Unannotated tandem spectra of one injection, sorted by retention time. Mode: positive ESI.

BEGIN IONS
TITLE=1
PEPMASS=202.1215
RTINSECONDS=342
103.0654 29
104.0491 100
113.9621 39
114.9884 30
120.9604 33
131.9792 34
147.0546 51
154.0917 32
159.0920 73
176.9849 47
END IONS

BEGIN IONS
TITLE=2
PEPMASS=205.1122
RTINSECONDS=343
91.0542 40
94.0651 40
121.0723 33
145.0768 41
147.0576 60
159.0922 30
187.0864 100
188.0872 42
188.0966 32
203.0853 38
END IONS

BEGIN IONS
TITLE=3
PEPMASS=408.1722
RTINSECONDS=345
130.0526 68
172.0759 73
176.0685 77
200.0743 100
217.0983 68
235.1031 76
244.0568 87
261.0870 95
262.0684 96
279.1017 80
END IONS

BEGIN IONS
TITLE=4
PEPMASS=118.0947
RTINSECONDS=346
105.0376 100
113.9566 33
114.0432 40
END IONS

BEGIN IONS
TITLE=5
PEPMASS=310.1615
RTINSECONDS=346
91.0555 39
106.0643 32
118.0674 38
121.0757 38
133.0629 35
137.0728 31
165.0787 100
203.0789 35
276.8704 36
292.0930 66
END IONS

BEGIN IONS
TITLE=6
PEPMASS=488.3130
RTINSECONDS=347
119.0571 75
129.0725 75
130.0814 75
187.0033 75
365.1987 82
390.9663 82
405.8832 90
428.0565 82
442.9139 100
474.1955 88
END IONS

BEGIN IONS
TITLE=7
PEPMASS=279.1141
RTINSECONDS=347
136.9547 15
149.0237 100
149.0406 17
153.9566 49
162.9686 14
176.9852 37
177.9876 16
179.0005 23
194.9948 21
219.0596 23
END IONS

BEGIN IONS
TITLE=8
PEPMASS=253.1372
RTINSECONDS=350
104.0585 16
105.0703 18
121.1000 17
162.0807 20
167.0836 100
175.0753 17
193.0864 84
194.0881 13
206.0741 14
234.0558 16
END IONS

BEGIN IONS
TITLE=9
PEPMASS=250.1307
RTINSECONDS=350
91.0547 36
93.0686 30
119.0852 42
120.0801 63
121.0745 43
121.0855 30
162.0743 44
193.0863 100
232.1098 33
232.1299 33
END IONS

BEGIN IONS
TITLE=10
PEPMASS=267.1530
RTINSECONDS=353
91.0534 16
93.0664 17
103.0552 12
121.0644 100
175.0899 19
188.0917 17
221.1222 15
232.1018 14
250.1062 30
251.1126 22
END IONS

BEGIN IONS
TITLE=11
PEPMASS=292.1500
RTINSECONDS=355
91.0549 58
117.0583 29
118.0655 100
119.0505 17
119.0709 14
130.0474 18
146.0611 68
147.0666 18
163.0876 27
164.0921 18
END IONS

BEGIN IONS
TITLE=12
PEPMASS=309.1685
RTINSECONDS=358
84.0513 62
110.0555 57
148.0951 72
155.0662 60
161.0980 90
178.0836 58
217.0685 60
250.1202 100
261.0655 57
290.0500 55
END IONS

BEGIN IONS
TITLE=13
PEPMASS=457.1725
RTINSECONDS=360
140.0170 71
142.0238 15
166.0297 18
166.0394 22
182.0233 17
182.0334 13
208.0488 20
311.0681 23
328.0977 100
382.1019 56
END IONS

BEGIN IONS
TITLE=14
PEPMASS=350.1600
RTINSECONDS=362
103.0542 22
130.0512 20
130.0655 39
158.0611 37
175.0870 30
203.0822 44
204.0670 100
205.0721 28
221.0910 24
332.1253 18
END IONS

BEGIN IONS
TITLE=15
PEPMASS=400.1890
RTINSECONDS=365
120.0441 58
135.0557 51
135.0782 25
146.0631 27
151.0733 23
238.1167 27
264.0997 100
301.1484 18
368.1418 23
398.1281 20
END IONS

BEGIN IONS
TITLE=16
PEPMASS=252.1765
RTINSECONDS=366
91.0561 30
121.1003 41
130.0692 26
148.9888 40
169.9820 30
175.0714 30
175.0806 27
193.0864 100
193.0983 47
217.9197 30
END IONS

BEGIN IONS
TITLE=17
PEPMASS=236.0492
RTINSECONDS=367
87.0544 21
125.0047 100
146.0624 51
148.0438 55
155.0567 21
157.0762 25
175.0185 72
176.9854 32
177.0522 38
217.0934 42
END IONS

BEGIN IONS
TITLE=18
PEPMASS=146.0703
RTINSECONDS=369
89.0384 17
91.0545 72
115.0550 12
117.0569 13
117.0732 13
118.0649 100
119.0703 12
143.0745 21
144.0799 83
144.0998 13
END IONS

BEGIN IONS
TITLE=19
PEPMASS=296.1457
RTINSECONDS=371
84.0448 60
120.0452 41
122.0602 83
130.0496 42
135.0552 63
150.0550 90
151.0631 83
167.0815 100
201.0653 39
233.0919 60
END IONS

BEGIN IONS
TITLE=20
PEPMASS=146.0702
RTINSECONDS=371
89.0400 30
90.0433 15
91.0541 46
115.0555 44
117.0561 23
117.0676 26
118.0657 100
142.0687 9
143.0724 18
144.0819 72
END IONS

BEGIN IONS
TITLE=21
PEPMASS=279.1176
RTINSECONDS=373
122.0612 49
129.0679 28
136.9529 48
149.0248 100
150.0239 38
150.0533 52
176.9848 93
194.9946 32
233.0874 58
233.1083 29
END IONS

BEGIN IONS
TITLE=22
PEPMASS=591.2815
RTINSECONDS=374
136.0587 13
150.0519 22
167.0825 13
167.0926 13
211.0106 14
284.0418 14
296.1263 100
297.1274 29
298.0989 19
591.2814 11
END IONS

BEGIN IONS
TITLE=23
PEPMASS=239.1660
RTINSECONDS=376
89.0638 64
91.0556 42
102.9473 24
125.0031 40
130.0675 26
133.0859 26
133.0947 27
146.0592 41
179.0736 100
200.9858 25
END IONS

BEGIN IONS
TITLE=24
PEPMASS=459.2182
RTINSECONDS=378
150.0565 55
222.0793 45
233.1071 52
350.1277 44
374.1268 100
404.1500 95
422.1625 55
422.1699 51
440.1666 62
441.1630 71
END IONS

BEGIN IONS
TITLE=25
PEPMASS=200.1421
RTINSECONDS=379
106.9446 29
114.0939 29
114.9556 23
118.9427 35
119.0838 27
125.0965 28
132.9570 23
148.9757 51
148.9903 38
154.1261 100
END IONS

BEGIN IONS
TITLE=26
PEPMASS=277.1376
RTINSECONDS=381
83.0625 12
136.9520 9
149.0238 48
153.9568 15
159.0920 12
173.0504 13
176.9852 100
219.0592 25
259.1003 10
261.0927 9
END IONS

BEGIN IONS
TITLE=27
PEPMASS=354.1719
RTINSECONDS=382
137.0694 20
180.0865 24
183.9680 29
221.1222 22
221.1328 24
225.1045 100
253.0327 23
292.1153 23
333.1296 24
338.1199 27
END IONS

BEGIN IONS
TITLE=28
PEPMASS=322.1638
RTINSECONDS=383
93.0664 25
132.0759 32
134.0616 83
164.0491 23
176.0760 100
177.0800 74
196.9974 23
226.1539 24
230.0775 23
232.1117 36
END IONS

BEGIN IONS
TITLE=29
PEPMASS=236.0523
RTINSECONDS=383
85.0465 41
91.0545 100
120.0443 55
129.0777 29
130.0552 32
137.0711 31
149.0000 30
152.0704 64
177.0514 45
179.0675 30
END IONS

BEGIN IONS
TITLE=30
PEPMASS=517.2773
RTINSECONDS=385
121.0760 61
122.0783 7
187.0853 6
232.1084 29
233.0915 5
233.1021 5
233.1323 5
250.1189 100
251.1192 8
268.1258 13
END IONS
